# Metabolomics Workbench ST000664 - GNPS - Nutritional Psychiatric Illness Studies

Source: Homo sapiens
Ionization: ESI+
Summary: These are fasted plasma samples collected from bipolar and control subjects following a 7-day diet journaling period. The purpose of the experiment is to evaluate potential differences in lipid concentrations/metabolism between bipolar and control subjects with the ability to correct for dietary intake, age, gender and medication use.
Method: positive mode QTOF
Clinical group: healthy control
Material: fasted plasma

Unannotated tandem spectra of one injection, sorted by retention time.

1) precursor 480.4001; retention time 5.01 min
m/z 125.060 intensidad 7
m/z 127.040 intensidad 5
m/z 137.059 intensidad 7
m/z 167.070 intensidad 15
m/z 207.140 intensidad 4
m/z 213.131 intensidad 8
m/z 223.063 intensidad 8
m/z 231.177 intensidad 5
m/z 245.198 intensidad 4
m/z 281.046 intensidad 4
m/z 305.218 intensidad 6
m/z 319.337 intensidad 9
m/z 337.344 intensidad 14
m/z 385.351 intensidad 12
m/z 399.367 intensidad 6
m/z 403.356 intensidad 37
m/z 417.379 intensidad 13
m/z 427.367 intensidad 6
m/z 445.367 intensidad 100
m/z 463.379 intensidad 98
m/z 480.400 intensidad 76

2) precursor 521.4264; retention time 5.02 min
m/z 59.063 intensidad 28
m/z 147.015 intensidad 1
m/z 165.034 intensidad 3
m/z 166.099 intensidad 1
m/z 184.074 intensidad 2
m/z 195.030 intensidad 2
m/z 195.041 intensidad 5
m/z 229.001 intensidad 4
m/z 416.987 intensidad 4
m/z 417.165 intensidad 24
m/z 423.396 intensidad 1
m/z 445.371 intensidad 3
m/z 504.317 intensidad 1
m/z 521.433 intensidad 100

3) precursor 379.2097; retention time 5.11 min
m/z 59.063 intensidad 24
m/z 71.086 intensidad 6
m/z 101.062 intensidad 8
m/z 113.137 intensidad 10
m/z 135.072 intensidad 4
m/z 149.023 intensidad 100
m/z 172.939 intensidad 9
m/z 172.955 intensidad 7
m/z 185.131 intensidad 17
m/z 195.042 intensidad 15
m/z 214.953 intensidad 83
m/z 217.012 intensidad 65
m/z 232.964 intensidad 9
m/z 253.079 intensidad 6
m/z 256.883 intensidad 33
m/z 256.956 intensidad 8
m/z 256.974 intensidad 21
m/z 257.004 intensidad 17
m/z 258.962 intensidad 48
m/z 275.008 intensidad 20
m/z 276.961 intensidad 6
m/z 278.966 intensidad 9
m/z 280.091 intensidad 45
m/z 281.033 intensidad 9
m/z 300.892 intensidad 6
m/z 319.007 intensidad 6
m/z 320.928 intensidad 6
m/z 362.102 intensidad 7

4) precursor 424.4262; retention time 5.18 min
m/z 59.063 intensidad 100
m/z 239.145 intensidad 13
m/z 239.161 intensidad 4
m/z 366.371 intensidad 5
m/z 407.334 intensidad 7
m/z 424.425 intensidad 74

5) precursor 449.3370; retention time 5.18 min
m/z 59.063 intensidad 87
m/z 116.969 intensidad 14
m/z 195.038 intensidad 6
m/z 197.037 intensidad 12
m/z 254.092 intensidad 7
m/z 310.997 intensidad 4
m/z 329.982 intensidad 4
m/z 351.184 intensidad 12
m/z 373.063 intensidad 8
m/z 431.012 intensidad 9
m/z 449.338 intensidad 100

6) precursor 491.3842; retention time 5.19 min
m/z 59.063 intensidad 66
m/z 100.113 intensidad 4
m/z 117.036 intensidad 8
m/z 118.034 intensidad 11
m/z 400.342 intensidad 5
m/z 431.013 intensidad 5
m/z 456.336 intensidad 8
m/z 456.365 intensidad 51
m/z 491.386 intensidad 100

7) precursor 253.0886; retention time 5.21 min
m/z 59.063 intensidad 41
m/z 116.968 intensidad 71
m/z 134.978 intensidad 6
m/z 195.038 intensidad 100

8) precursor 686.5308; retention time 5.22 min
m/z 184.076 intensidad 36
m/z 492.479 intensidad 8
m/z 514.461 intensidad 35
m/z 638.448 intensidad 53
m/z 645.302 intensidad 5
m/z 675.548 intensidad 100
m/z 686.533 intensidad 25

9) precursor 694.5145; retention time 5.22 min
m/z 184.071 intensidad 3
m/z 346.019 intensidad 2
m/z 448.786 intensidad 3
m/z 458.426 intensidad 2
m/z 474.461 intensidad 9
m/z 474.495 intensidad 2
m/z 492.481 intensidad 11
m/z 579.533 intensidad 38
m/z 624.404 intensidad 2
m/z 664.975 intensidad 10
m/z 665.482 intensidad 4
m/z 677.427 intensidad 6
m/z 692.298 intensidad 2
m/z 694.521 intensidad 100

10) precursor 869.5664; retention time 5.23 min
m/z 184.073 intensidad 26
m/z 675.543 intensidad 100
m/z 869.578 intensidad 11

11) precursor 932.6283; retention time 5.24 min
m/z 259.170 intensidad 100
m/z 785.461 intensidad 6
m/z 803.474 intensidad 13
m/z 841.525 intensidad 14
m/z 859.536 intensidad 32
m/z 897.588 intensidad 38
m/z 915.598 intensidad 75
m/z 932.627 intensidad 91

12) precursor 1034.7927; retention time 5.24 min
m/z 514.455 intensidad 9
m/z 638.453 intensidad 13
m/z 697.519 intensidad 100
m/z 699.490 intensidad 5
m/z 1034.785 intensidad 40

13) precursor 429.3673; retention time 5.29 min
m/z 59.063 intensidad 6
m/z 165.091 intensidad 100
m/z 195.037 intensidad 17
m/z 205.122 intensidad 8
m/z 268.266 intensidad 10
m/z 329.000 intensidad 5
m/z 371.054 intensidad 43
m/z 383.326 intensidad 9
m/z 388.357 intensidad 5
m/z 429.371 intensidad 76

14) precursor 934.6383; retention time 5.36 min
m/z 415.176 intensidad 7
m/z 471.238 intensidad 9
m/z 527.301 intensidad 16
m/z 563.227 intensidad 4
m/z 581.238 intensidad 9
m/z 583.363 intensidad 3
m/z 619.292 intensidad 5
m/z 637.302 intensidad 13
m/z 639.425 intensidad 3
m/z 675.353 intensidad 8
m/z 693.364 intensidad 19
m/z 731.416 intensidad 12
m/z 749.427 intensidad 28
m/z 787.477 intensidad 3
m/z 805.489 intensidad 9
m/z 843.542 intensidad 2
m/z 861.552 intensidad 3
m/z 899.602 intensidad 2
m/z 917.613 intensidad 1
m/z 934.641 intensidad 100

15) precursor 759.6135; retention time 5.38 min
m/z 184.074 intensidad 31
m/z 701.558 intensidad 100
m/z 759.607 intensidad 15

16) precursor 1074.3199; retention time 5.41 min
m/z 540.479 intensidad 10
m/z 664.469 intensidad 19
m/z 665.470 intensidad 9
m/z 723.540 intensidad 100
m/z 724.541 intensidad 46
m/z 1074.317 intensidad 61

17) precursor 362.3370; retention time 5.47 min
m/z 55.054 intensidad 1
m/z 98.976 intensidad 3
m/z 104.106 intensidad 5
m/z 362.337 intensidad 100

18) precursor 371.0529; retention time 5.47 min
m/z 59.064 intensidad 12
m/z 88.936 intensidad 3
m/z 116.968 intensidad 39
m/z 129.055 intensidad 3
m/z 134.979 intensidad 6
m/z 162.945 intensidad 15
m/z 162.960 intensidad 5
m/z 184.077 intensidad 4
m/z 195.038 intensidad 64
m/z 222.018 intensidad 3
m/z 232.981 intensidad 8
m/z 262.247 intensidad 10
m/z 263.253 intensidad 6
m/z 268.262 intensidad 10
m/z 268.951 intensidad 8
m/z 295.002 intensidad 5
m/z 310.987 intensidad 4
m/z 311.003 intensidad 5
m/z 329.005 intensidad 19
m/z 361.753 intensidad 6
m/z 371.055 intensidad 100

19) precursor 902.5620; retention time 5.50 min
m/z 339.287 intensidad 4
m/z 625.519 intensidad 100
m/z 885.553 intensidad 15
m/z 902.574 intensidad 14

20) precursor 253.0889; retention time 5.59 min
m/z 59.063 intensidad 40
m/z 116.968 intensidad 65
m/z 134.979 intensidad 5
m/z 195.037 intensidad 100
m/z 253.091 intensidad 9

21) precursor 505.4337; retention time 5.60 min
m/z 59.063 intensidad 100
m/z 505.440 intensidad 19

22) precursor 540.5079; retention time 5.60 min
m/z 59.062 intensidad 21
m/z 133.086 intensidad 20
m/z 195.038 intensidad 8
m/z 221.134 intensidad 2
m/z 327.197 intensidad 30
m/z 523.409 intensidad 18
m/z 540.505 intensidad 100

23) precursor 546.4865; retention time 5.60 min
m/z 83.087 intensidad 13
m/z 100.113 intensidad 86
m/z 129.015 intensidad 4
m/z 313.268 intensidad 13
m/z 466.396 intensidad 8
m/z 511.449 intensidad 17
m/z 528.356 intensidad 6
m/z 529.367 intensidad 9
m/z 546.487 intensidad 100

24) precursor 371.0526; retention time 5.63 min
m/z 59.063 intensidad 15
m/z 116.968 intensidad 29
m/z 134.983 intensidad 6
m/z 184.851 intensidad 3
m/z 195.036 intensidad 74
m/z 222.796 intensidad 3
m/z 222.902 intensidad 3
m/z 227.181 intensidad 5
m/z 250.993 intensidad 4
m/z 252.963 intensidad 7
m/z 268.953 intensidad 11
m/z 310.993 intensidad 14
m/z 329.010 intensidad 25
m/z 353.052 intensidad 10
m/z 371.058 intensidad 100

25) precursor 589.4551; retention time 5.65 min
m/z 59.061 intensidad 9
m/z 201.039 intensidad 2
m/z 201.049 intensidad 12
m/z 395.074 intensidad 45
m/z 427.007 intensidad 18
m/z 485.058 intensidad 21
m/z 547.405 intensidad 5
m/z 589.456 intensidad 100

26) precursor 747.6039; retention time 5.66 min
m/z 184.073 intensidad 64
m/z 671.563 intensidad 3
m/z 689.559 intensidad 53
m/z 729.586 intensidad 4
m/z 747.600 intensidad 100

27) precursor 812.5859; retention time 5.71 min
m/z 184.073 intensidad 15
m/z 627.530 intensidad 7
m/z 754.538 intensidad 100
m/z 812.593 intensidad 42

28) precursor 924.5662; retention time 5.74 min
m/z 184.074 intensidad 12
m/z 730.537 intensidad 100
m/z 924.563 intensidad 19

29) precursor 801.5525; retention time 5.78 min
m/z 184.074 intensidad 35
m/z 219.175 intensidad 100
m/z 784.512 intensidad 5
m/z 784.540 intensidad 10

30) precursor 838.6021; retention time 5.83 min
m/z 184.074 intensidad 13
m/z 780.554 intensidad 100
m/z 838.605 intensidad 24
